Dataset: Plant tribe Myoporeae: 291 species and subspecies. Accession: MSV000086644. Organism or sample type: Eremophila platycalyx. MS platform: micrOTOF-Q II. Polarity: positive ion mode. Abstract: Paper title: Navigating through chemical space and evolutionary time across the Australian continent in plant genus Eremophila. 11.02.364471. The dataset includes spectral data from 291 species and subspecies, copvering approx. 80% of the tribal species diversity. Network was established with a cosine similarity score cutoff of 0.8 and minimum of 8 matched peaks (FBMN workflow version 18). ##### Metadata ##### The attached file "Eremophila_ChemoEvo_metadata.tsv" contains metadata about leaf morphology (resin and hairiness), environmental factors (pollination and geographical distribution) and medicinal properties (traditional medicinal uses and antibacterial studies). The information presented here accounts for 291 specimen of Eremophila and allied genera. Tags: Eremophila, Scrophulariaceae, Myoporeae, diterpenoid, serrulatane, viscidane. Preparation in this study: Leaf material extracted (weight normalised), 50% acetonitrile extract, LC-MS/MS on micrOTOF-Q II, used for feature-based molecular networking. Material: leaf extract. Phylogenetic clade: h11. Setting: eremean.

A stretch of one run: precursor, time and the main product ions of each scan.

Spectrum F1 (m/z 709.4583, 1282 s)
MZ: 81.069 107.085 109.065 161.133 227.180 267.210 268.209 285.219 303.230 304.235 371.216 389.232 407.235 709.455
Abundance: 4 5 6 5 7 11 4 23 100 24 10 6 5 5

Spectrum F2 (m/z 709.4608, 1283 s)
MZ: 161.135 267.207 285.219 303.230 304.233 371.221 389.233 407.239 709.453
Abundance: 7 8 17 100 16 9 4 6 6

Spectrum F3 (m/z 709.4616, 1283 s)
MZ: 135.118 137.098 145.103 161.132 241.189 267.212 269.249 285.220 286.224 303.232 304.233 371.218 389.205 691.458
Abundance: 4 6 5 5 4 9 4 20 4 100 20 7 5 5

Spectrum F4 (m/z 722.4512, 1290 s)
MZ: 123.111 135.105 179.136 192.146 203.144 267.216 268.202 275.242 285.223 299.189 301.227 303.230 304.233 304.273 305.235 386.260 403.212 465.675 571.375 621.459 706.444
Abundance: 5 9 9 5 6 6 6 6 15 6 6 100 29 13 5 6 7 6 5 7 8

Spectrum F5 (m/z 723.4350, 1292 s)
MZ: 95.088 121.098 135.120 189.173 257.222 267.211 285.219 286.239 301.211 303.231 304.232 385.198 705.440 723.444
Abundance: 7 6 8 4 6 9 15 5 6 100 22 6 8 6

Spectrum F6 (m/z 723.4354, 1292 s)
MZ: 109.066 201.143 255.243 267.204 268.221 285.216 299.190 301.206 303.231 304.239 319.260
Abundance: 6 5 4 6 5 14 4 5 100 19 4

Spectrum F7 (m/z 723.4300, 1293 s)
MZ: 147.176 267.218 285.219 299.199 303.229 304.235
Abundance: 4 6 12 5 100 19

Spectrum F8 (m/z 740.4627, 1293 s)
MZ: 135.130 149.139 179.132 179.178 187.151 213.184 225.170 242.230 257.225 267.205 285.223 288.233 297.188 301.195 303.229 304.231 317.221 421.207 421.260 654.483 740.463
Abundance: 6 7 5 5 6 5 6 6 7 14 20 6 6 6 100 13 7 9 6 6 6

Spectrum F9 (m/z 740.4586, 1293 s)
MZ: 215.144 259.198 285.215 303.229 304.234 317.205 421.214 422.267 723.464 724.427
Abundance: 5 4 15 100 22 6 11 5 5 4

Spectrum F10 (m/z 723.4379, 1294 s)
MZ: 95.081 121.141 125.099 133.101 151.116 161.134 173.136 187.184 221.156 257.226 267.236 285.209 303.230 304.234 317.217
Abundance: 5 4 4 7 5 6 8 5 4 7 6 12 100 18 5

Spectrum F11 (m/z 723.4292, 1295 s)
MZ: 123.079 123.114 145.097 151.107 161.130 167.101 175.155 187.188 221.192 257.215 267.206 285.223 301.244 303.230 304.234 305.259 705.407
Abundance: 4 5 6 9 5 4 6 6 4 4 9 14 4 100 22 5 7

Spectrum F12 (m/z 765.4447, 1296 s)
MZ: 94.069 123.118 127.107 135.107 187.143 191.148 257.225 267.202 274.200 275.232 285.220 286.218 301.208 303.231 304.240 323.204 427.192 463.218 556.412 748.441
Abundance: 5 5 4 7 4 8 4 18 6 5 20 9 5 100 17 6 5 7 4 5

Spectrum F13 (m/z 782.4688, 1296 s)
MZ: 81.070 109.067 267.254 285.219 303.231 304.230 359.213 463.225 464.231 465.227 765.467
Abundance: 4 5 4 17 100 26 4 15 9 4 4

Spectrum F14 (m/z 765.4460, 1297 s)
MZ: 81.068 147.122 179.139 241.184 257.220 267.206 267.242 275.227 285.221 303.231 304.238 305.239 359.219 463.224
Abundance: 6 4 4 4 6 7 5 4 16 100 18 5 6 9

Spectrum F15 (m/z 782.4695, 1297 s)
MZ: 149.134 267.209 285.218 303.230 304.231 304.305 305.232 357.228 463.232 463.292 464.225
Abundance: 4 10 18 100 34 6 5 4 16 6 5

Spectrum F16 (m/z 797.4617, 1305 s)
MZ: 135.117 137.128 145.109 163.123 164.109 203.162 229.189 267.207 269.226 270.225 271.275 285.212 286.223 287.236 288.278 303.228 304.247 304.297 391.239 392.245 407.252 497.237 705.820
Abundance: 7 5 6 6 6 6 5 10 6 8 5 13 5 33 5 100 22 5 28 14 6 6 5

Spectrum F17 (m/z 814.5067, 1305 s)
MZ: 81.067 121.107 203.189 259.218 267.209 269.222 269.298 270.220 270.278 285.218 287.232 288.244 301.190 303.228 303.311 304.233 304.280 305.224 391.244 392.257 405.233 407.247 476.236 495.251 495.381 798.487 799.478
Abundance: 5 10 5 5 7 11 6 5 6 9 41 7 5 100 11 15 8 8 49 15 5 5 5 6 6 9 5

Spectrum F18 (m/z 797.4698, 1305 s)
MZ: 81.069 95.085 121.097 135.119 137.096 153.144 159.120 173.122 195.145 199.156 201.164 205.155 213.182 227.178 227.219 259.199 267.202 269.224 285.218 286.225 287.243 287.281 288.242 303.230 304.241 391.245 392.297 695.471
Abundance: 7 5 5 6 5 6 7 7 7 6 8 7 5 7 5 6 11 16 5 7 19 11 6 100 17 50 5 5

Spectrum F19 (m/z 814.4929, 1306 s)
MZ: 95.090 135.114 149.125 257.212 258.246 259.197 267.207 269.224 270.229 279.795 285.218 287.239 288.250 303.228 303.334 304.232 391.245 392.243 407.241 409.200 495.234 497.251 762.030 797.481 797.545 798.487
Abundance: 4 5 6 7 5 4 6 20 5 4 9 41 6 100 4 16 55 14 5 5 7 7 5 9 12 8

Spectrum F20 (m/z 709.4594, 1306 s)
MZ: 95.086 135.113 137.096 163.116 179.142 185.132 187.160 194.110 205.149 216.184 257.218 267.222 268.211 275.276 285.217 303.232 304.238 327.241 331.186 371.217 389.239 691.441 692.450 693.460
Abundance: 7 12 6 6 6 6 8 6 5 7 14 29 6 5 14 100 19 5 22 15 6 9 7 5

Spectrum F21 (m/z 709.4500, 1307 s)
MZ: 81.069 85.066 109.068 163.143 197.148 201.153 211.142 257.224 259.201 267.215 268.218 285.216 285.282 286.221 289.250 301.209 303.231 304.236 305.232 321.249 331.185 333.247 371.251 372.280 389.224 390.319 572.282 691.515
Abundance: 7 5 10 12 5 5 9 5 9 15 6 23 8 7 6 6 100 24 7 7 20 5 7 6 5 5 5 5

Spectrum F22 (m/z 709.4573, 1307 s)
MZ: 107.085 109.067 109.098 121.100 133.104 137.093 145.105 159.117 161.133 179.144 259.209 267.209 275.240 285.223 286.221 303.229 304.235 331.188 332.185 371.224 389.223 407.240
Abundance: 7 4 5 4 5 7 4 4 6 5 4 9 5 20 5 100 23 20 5 10 6 5

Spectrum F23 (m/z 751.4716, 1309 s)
MZ: 81.067 95.094 125.045 147.111 165.093 179.145 191.141 205.154 267.210 285.219 285.263 287.224 303.230 304.230 335.240 370.863 395.274 449.247
Abundance: 5 6 6 4 6 8 8 6 14 19 7 5 100 20 5 5 4 8

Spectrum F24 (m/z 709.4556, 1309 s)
MZ: 135.114 227.179 267.210 285.220 286.225 303.230 304.235 331.187 371.221
Abundance: 4 5 10 20 6 100 26 7 7

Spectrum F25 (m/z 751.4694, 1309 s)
MZ: 81.068 123.125 133.108 149.149 161.125 187.149 241.194 247.177 257.225 267.209 267.254 268.224 285.223 303.229 304.242 345.218 490.886 507.316
Abundance: 6 4 5 5 5 8 7 5 5 13 7 5 17 100 19 6 7 4

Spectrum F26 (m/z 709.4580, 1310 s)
MZ: 81.069 95.086 135.117 161.132 179.140 267.211 285.221 286.226 303.231 304.232 331.187 371.219 389.233
Abundance: 5 4 5 5 5 7 16 4 100 25 5 6 4

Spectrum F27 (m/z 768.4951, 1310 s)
MZ: 123.119 267.206 267.261 285.221 286.235 303.230 304.235 305.238 346.249 449.252 647.474 648.475
Abundance: 4 4 6 8 4 100 32 6 4 12 8 4

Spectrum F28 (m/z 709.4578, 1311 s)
MZ: 81.068 133.100 135.117 161.133 227.177 267.210 268.212 285.221 286.226 303.231 304.234 371.218 389.233 709.468
Abundance: 4 5 4 5 4 12 4 23 5 100 26 6 5 4

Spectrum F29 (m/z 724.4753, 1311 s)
MZ: 227.177 255.208 257.221 259.205 267.211 285.218 299.227 301.220 303.229 304.232 305.237 389.235
Abundance: 5 5 5 5 6 15 4 20 100 19 4 5

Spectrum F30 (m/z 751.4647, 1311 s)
MZ: 81.070 95.081 107.088 109.061 123.080 127.105 179.139 207.138 221.155 259.205 267.213 285.222 286.238 286.285 303.232 304.235 304.282 327.228
Abundance: 5 5 4 6 5 6 10 7 4 5 9 17 4 4 100 33 5 5

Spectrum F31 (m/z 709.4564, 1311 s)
MZ: 107.086 135.115 179.143 227.175 267.211 285.221 286.222 303.231 304.236 371.221 389.245 709.462
Abundance: 4 6 5 7 9 19 5 100 24 5 4 4

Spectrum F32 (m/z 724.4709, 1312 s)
MZ: 191.118 257.229 259.205 267.213 285.223 301.218 303.232 304.234
Abundance: 5 5 4 10 11 17 100 15

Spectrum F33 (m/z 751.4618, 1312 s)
MZ: 81.071 108.085 109.065 109.098 121.073 135.123 159.119 187.155 191.142 201.174 211.151 259.226 267.220 268.230 285.223 303.229 304.234 304.371 345.244 449.253
Abundance: 10 7 6 6 6 5 6 8 10 6 5 7 6 6 22 100 25 6 8 7

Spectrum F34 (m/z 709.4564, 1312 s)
MZ: 81.068 107.086 109.063 109.100 135.116 137.096 161.129 179.144 227.176 259.205 267.210 285.220 301.213 303.230 304.233 371.220 389.230
Abundance: 4 4 4 4 4 5 8 4 5 4 12 16 4 100 25 12 6

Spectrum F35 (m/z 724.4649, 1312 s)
MZ: 135.115 179.143 191.113 241.207 259.200 267.209 285.222 299.197 301.215 302.217 303.231 304.240 305.238
Abundance: 4 4 7 5 5 8 19 9 25 6 100 16 5

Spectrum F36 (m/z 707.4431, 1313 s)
MZ: 81.071 135.118 179.148 227.180 241.192 267.211 275.233 285.217 303.231 304.235 371.215
Abundance: 4 5 5 5 4 11 5 18 100 19 4

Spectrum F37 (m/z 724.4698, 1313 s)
MZ: 81.071 123.109 125.100 175.148 187.148 191.109 259.212 267.206 285.221 299.209 301.212 302.220 303.230 304.230
Abundance: 5 5 4 6 4 6 5 9 15 8 21 8 100 29

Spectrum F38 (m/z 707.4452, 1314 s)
MZ: 121.101 137.098 149.129 161.130 179.139 227.182 267.210 275.235 285.222 301.215 303.231 304.231 371.222 389.229
Abundance: 4 5 4 6 6 6 11 6 27 7 100 17 7 5

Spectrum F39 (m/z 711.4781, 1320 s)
MZ: 81.074 146.105 159.122 161.138 177.121 227.175 241.187 257.225 259.220 267.206 275.234 285.220 286.224 287.229 303.231 304.237 321.239 331.192 371.218 372.235 373.256 389.238 389.305 390.231 692.482 709.474
Abundance: 5 4 6 9 7 5 4 5 4 15 7 23 7 4 100 35 5 5 10 5 4 10 4 11 6 5

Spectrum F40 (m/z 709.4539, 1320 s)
MZ: 81.068 121.099 123.113 133.104 135.117 161.132 187.149 267.210 285.221 303.230 304.233 321.237 371.219 389.231
Abundance: 4 4 4 4 5 7 5 15 14 100 18 8 16 21

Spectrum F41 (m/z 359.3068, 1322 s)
MZ: 57.036 67.052 69.067 71.085 72.087 81.069 83.086 85.064 85.101 86.107 95.084 96.090 97.101 99.116 109.101 110.101 111.116 113.127 123.117 125.127 137.132 151.143 249.255 267.263 268.270 285.276 341.304 342.296
Abundance: 6 16 28 90 14 50 29 7 89 20 100 16 57 24 70 9 25 17 30 7 12 7 9 27 13 6 14 8

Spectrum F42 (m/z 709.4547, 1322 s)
MZ: 81.069 121.099 135.114 179.142 227.180 267.210 285.219 303.231 304.234 321.241 371.222 389.232
Abundance: 5 4 5 5 4 10 16 100 21 5 11 13

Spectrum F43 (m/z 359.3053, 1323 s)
MZ: 57.069 67.054 69.069 71.085 72.091 81.069 82.070 83.086 85.100 95.085 96.086 97.099 98.104 99.115 109.102 111.120 113.130 123.115 123.147 125.133 131.106 137.135 173.150 249.248 267.264 268.272 285.273 341.301
Abundance: 10 16 12 100 5 42 8 26 64 85 7 28 9 16 47 11 6 31 8 5 5 10 7 6 28 9 10 16

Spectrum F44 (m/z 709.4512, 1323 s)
MZ: 81.071 107.085 109.063 123.118 135.114 137.096 147.116 161.135 227.177 257.225 267.210 285.222 303.231 304.238 321.240 353.217 371.226 389.232 390.233
Abundance: 6 4 4 4 5 7 5 7 5 4 11 16 100 15 5 5 10 14 7

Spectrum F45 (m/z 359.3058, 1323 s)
MZ: 57.069 67.053 69.070 71.085 72.090 81.070 83.086 85.101 86.104 95.085 96.090 97.102 99.077 99.114 109.101 111.117 113.139 123.113 137.134 267.261 285.269 285.339 341.302 342.302
Abundance: 11 15 11 100 6 32 21 72 7 57 7 29 7 7 44 15 4 15 10 17 8 5 21 6

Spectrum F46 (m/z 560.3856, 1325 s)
MZ: 81.069 95.086 109.069 123.081 135.113 137.131 138.132 147.115 161.129 163.144 179.145 225.154 267.206 285.222 286.224 303.231 304.232 304.293 407.238
Abundance: 37 4 5 4 6 36 4 5 5 4 4 5 12 18 6 100 24 6 17

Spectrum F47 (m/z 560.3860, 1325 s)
MZ: 81.070 95.081 109.066 109.101 123.114 125.096 135.112 137.096 137.132 138.135 145.102 161.130 179.139 215.184 227.181 259.207 267.206 268.208 285.221 303.232 304.232 305.250 407.245
Abundance: 68 5 8 7 7 4 7 4 55 10 6 8 9 5 8 5 18 4 20 100 43 4 19

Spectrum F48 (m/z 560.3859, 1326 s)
MZ: 81.071 82.072 95.085 121.100 135.115 137.132 138.137 161.130 175.174 227.183 259.205 267.206 275.241 276.251 285.218 286.222 303.230 304.232 305.227 407.243
Abundance: 41 4 5 5 5 45 7 4 4 5 5 14 6 5 17 6 100 23 4 14

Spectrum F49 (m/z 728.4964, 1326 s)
MZ: 135.115 145.101 201.152 203.139 203.185 205.162 267.210 268.205 269.226 272.224 275.235 285.222 287.234 288.247 301.190 303.229 304.236 305.231 389.246 391.250 409.264 693.478 694.496 696.453
Abundance: 8 6 6 6 9 7 16 7 17 6 7 13 63 6 6 100 20 5 8 16 7 5 8 7

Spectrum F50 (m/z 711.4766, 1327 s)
MZ: 81.073 107.081 121.104 123.115 133.099 135.116 147.121 159.118 160.112 161.133 173.129 179.142 187.148 203.130 227.180 267.213 269.229 285.223 287.236 288.237 303.231 304.234 305.236 353.211 371.213 389.222 411.282 693.455
Abundance: 5 5 7 7 5 11 7 5 5 11 5 5 5 5 6 11 11 20 22 6 100 19 5 5 5 9 5 6

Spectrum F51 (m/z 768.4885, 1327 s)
MZ: 133.104 147.118 161.132 164.137 173.134 177.127 228.181 267.209 285.219 303.232 303.347 304.233 305.271 345.240 431.246 449.254 647.468 648.471 673.436
Abundance: 7 6 5 4 5 4 7 7 12 100 4 14 5 8 4 9 5 5 4
